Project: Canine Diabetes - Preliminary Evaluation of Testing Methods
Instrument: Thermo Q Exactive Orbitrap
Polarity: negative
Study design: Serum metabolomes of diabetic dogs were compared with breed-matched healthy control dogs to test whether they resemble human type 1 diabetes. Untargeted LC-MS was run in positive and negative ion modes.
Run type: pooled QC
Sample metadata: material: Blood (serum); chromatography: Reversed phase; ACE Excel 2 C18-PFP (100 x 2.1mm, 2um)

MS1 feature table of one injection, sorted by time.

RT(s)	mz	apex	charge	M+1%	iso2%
58	766.260	3.8e5	1	37	-
58	155.046	3.1e5	-	-	-
58	151.007	7.5e5	1	3	-
58	127.015	9.9e4	-	-	-
58	173.093	6.0e5	1	10	-
58	194.049	1.1e5	-	-	-
58	658.068	9.6e4	-	-	-
58	254.981	7.5e5	-	-	-
58	897.246	9.2e4	1	46	-
59	87.008	7.5e5	-	-	-
59	190.018	2.2e5	-	-	-
59	75.008	3.7e5	-	-	-
59	102.019	2.7e5	-	-	-
59	117.019	2.1e5	-	-	-
59	196.028	2.1e5	-	-	-
59	100.988	1.5e5	-	-	-
59	155.002	1.1e5	-	-	-
60	187.022	9.5e4	-	-	-
60	217.016	9.8e4	-	-	-
60	644.087	9.9e4	-	-	-
60	82.971	1.6e5	-	-	-
60	201.135	1.2e5	-	-	-
60	135.971	9.2e4	-	-	-
61	201.026	4.9e5	1	18	-
61	115.015	3.1e5	-	-	-
61	158.021	3.7e5	-	-	-
61	118.051	9.2e4	-	-	-
61	157.062	1.1e5	-	-	-
61	351.997	6.9e5	-	-	-
61	353.995	3.6e5	-	-	-
61	112.040	2.0e5	-	-	-
61	178.064	1.3e5	-	-	-
61	232.083	1.3e5	-	-	-
61	726.269	9.1e4	1	38	-
61	188.093	4.5e5	1	10	-
61	155.874	3.9e5	-	-	-
61	157.872	2.7e5	-	-	-
61	256.991	2.6e5	1	5	14
62	228.960	1.6e5	-	-	-
62	174.041	1.6e5	-	-	-
62	84.990	1.1e5	-	-	-
62	96.969	2.7e5	-	-	-
62	190.928	1.7e5	-	-	-
62	146.939	1.3e5	-	-	-
62	239.077	1.3e5	-	-	-
62	84.009	1.0e5	-	-	-
62	188.913	1.3e5	-	-	-
62	102.957	1.1e5	-	-	-
62	199.011	1.6e5	-	-	-
62	218.031	1.0e5	-	-	-
63	126.020	2.6e5	1	5	-
63	144.030	6.3e5	-	-	-
63	100.988	1.8e5	-	-	-
63	115.004	7.3e5	-	-	-
63	244.992	1.3e5	-	-	-
64	264.965	2.9e5	-	-	-
64	163.061	1.9e5	-	-	-
64	312.942	9.6e4	-	-	-
64	425.042	1.6e5	1	18	-
64	298.916	9.9e4	-	-	-
64	232.903	1.5e5	-	-	-
65	176.039	1.0e5	-	-	-
65	306.926	4.1e5	-	-	-
65	146.961	1.5e5	-	-	-
65	173.057	4.4e5	1	7	-
65	222.008	2.2e5	1	6	-
65	262.936	1.9e5	-	-	-
65	164.927	1.5e5	-	-	-
65	172.940	1.4e5	-	-	-
65	290.951	1.1e5	-	-	-
66	160.025	5.4e5	1	5	-
66	218.946	2.8e5	-	-	-
66	146.947	9.9e4	-	-	-
66	124.991	4.5e5	-	-	-
66	156.975	4.3e5	1	4	-
66	148.955	3.6e5	-	-	-
66	202.942	1.1e5	-	-	-
66	417.082	2.1e5	1	17	-
66	353.012	1.4e5	1	24	-
66	173.026	1.1e5	-	-	-
66	152.979	9.1e4	-	-	-
66	157.025	2.2e5	1	7	-
66	262.002	2.1e5	-	-	-
66	173.009	1.7e5	-	-	-
66	186.965	1.3e5	-	-	-
66	222.935	1.8e5	-	-	-
67	160.061	2.8e5	1	4	-
67	246.030	1.6e5	-	-	-
67	180.973	1.3e5	-	-	-
67	117.986	2.1e5	-	-	-
67	152.986	1.2e5	-	-	-
67	190.036	1.0e5	-	-	-
67	168.981	4.9e5	-	-	-
67	132.995	1.7e5	-	-	-
67	351.013	1.3e5	1	25	-
67	266.946	1.3e5	-	-	-
67	204.980	1.2e5	-	-	-
67	407.075	1.0e5	-	-	-
67	409.075	9.4e4	-	-	-
67	314.068	3.1e5	-	-	-
68	250.987	1.6e5	-	-	-
68	193.017	1.5e5	-	-	-
68	370.007	1.3e5	-	-	-
68	118.015	1.2e5	-	-	-
68	210.972	1.1e5	-	-	-
68	187.022	1.3e5	-	-	-
68	130.051	9.4e4	-	-	-
69	273.073	9.4e4	-	-	-
69	419.025	3.7e5	-	-	-
69	159.005	2.8e5	-	-	-
69	290.953	1.6e5	-	-	-
69	411.032	1.2e5	-	-	-
69	115.015	1.2e5	-	-	-
69	225.044	1.7e5	-	-	-
69	291.222	1.3e5	-	-	-
69	622.124	1.0e5	-	-	-
69	441.008	1.0e5	-	-	-
69	584.177	1.3e5	-	-	-
70	155.010	3.2e5	-	-	-
70	404.064	1.7e5	-	-	-
70	169.062	1.2e5	-	-	-
70	220.976	4.7e5	-	-	-
70	235.038	1.7e5	-	-	-
70	86.024	1.4e5	-	-	-
70	148.025	1.1e5	-	-	-
70	115.040	2.4e5	-	-	-
70	643.103	1.1e5	-	-	-
70	111.020	9.7e4	-	-	-
70	606.159	3.1e5	-	-	-
70	913.211	1.1e5	-	-	-
71	74.024	3.2e5	-	-	-
71	203.104	2.5e5	-	-	-
71	101.024	2.0e5	-	-	-
71	445.580	2.2e5	-	-	-
71	91.031	1.4e5	-	-	-
71	90.992	6.6e5	-	-	-
71	117.039	2.4e5	-	-	-
72	621.121	3.8e5	-	-	-
72	100.988	3.0e5	-	-	-
72	103.015	1.7e5	-	-	-
72	115.021	2.6e5	-	-	-
72	232.975	3.2e5	-	-	-
72	188.949	2.4e5	-	-	-
72	125.001	7.2e5	-	-	-
72	224.023	3.3e5	-	-	-
72	161.009	2.5e5	-	-	-
72	228.049	1.0e5	-	-	-
73	115.003	4.0e5	-	-	-
73	221.030	3.1e5	-	-	-
73	175.025	1.9e5	-	-	-
73	98.024	1.7e5	-	-	-
73	264.965	7.5e5	-	-	-
73	146.082	5.7e5	-	-	-
73	105.019	4.9e5	-	-	-
73	128.035	3.3e5	-	-	-
73	129.017	3.3e5	-	-	-
73	126.998	2.9e5	-	-	-
73	307.034	4.4e5	-	-	-
73	203.014	3.4e5	-	-	-
73	144.030	2.8e5	-	-	-
73	245.028	1.8e5	-	-	-
73	96.969	6.9e5	-	-	-
73	244.991	3.8e5	-	-	-
73	221.012	3.6e5	-	-	-
73	154.062	2.3e5	-	-	-
73	232.939	2.0e5	-	-	-
73	308.991	1.0e5	-	-	-
73	189.034	4.8e5	-	-	-
73	278.124	4.1e5	-	-	-
73	119.035	3.2e5	-	-	-
73	351.997	2.3e5	-	-	-
73	173.093	2.0e5	-	-	-
74	116.072	2.1e5	-	-	-
74	217.083	2.0e5	-	-	-
74	188.093	1.6e5	-	-	-
74	161.046	1.5e5	-	-	-
74	269.025	9.2e4	-	-	-
74	173.009	2.9e5	-	-	-
74	197.068	2.3e5	-	-	-
74	436.193	1.8e5	-	-	-
74	114.056	1.3e5	-	-	-
74	217.012	1.2e5	-	-	-
74	146.983	4.6e5	-	-	-
74	98.024	1.6e5	-	-	-
74	234.134	1.5e5	-	-	-
74	306.998	1.4e5	-	-	-
74	235.046	1.0e5	-	-	-
74	145.014	3.7e5	-	-	-
74	262.972	3.1e5	-	-	-
74	92.007	2.4e5	-	-	-
74	84.009	1.6e5	-	-	-
74	278.981	1.2e5	-	-	-
74	72.992	6.0e5	-	-	-
74	83.025	3.5e5	-	-	-
74	75.008	1.9e5	-	-	-
74	148.980	1.5e5	-	-	-
74	101.024	1.9e5	-	-	-
74	130.015	1.7e5	-	-	-
74	148.955	1.5e5	-	-	-
74	324.093	1.2e5	-	-	-
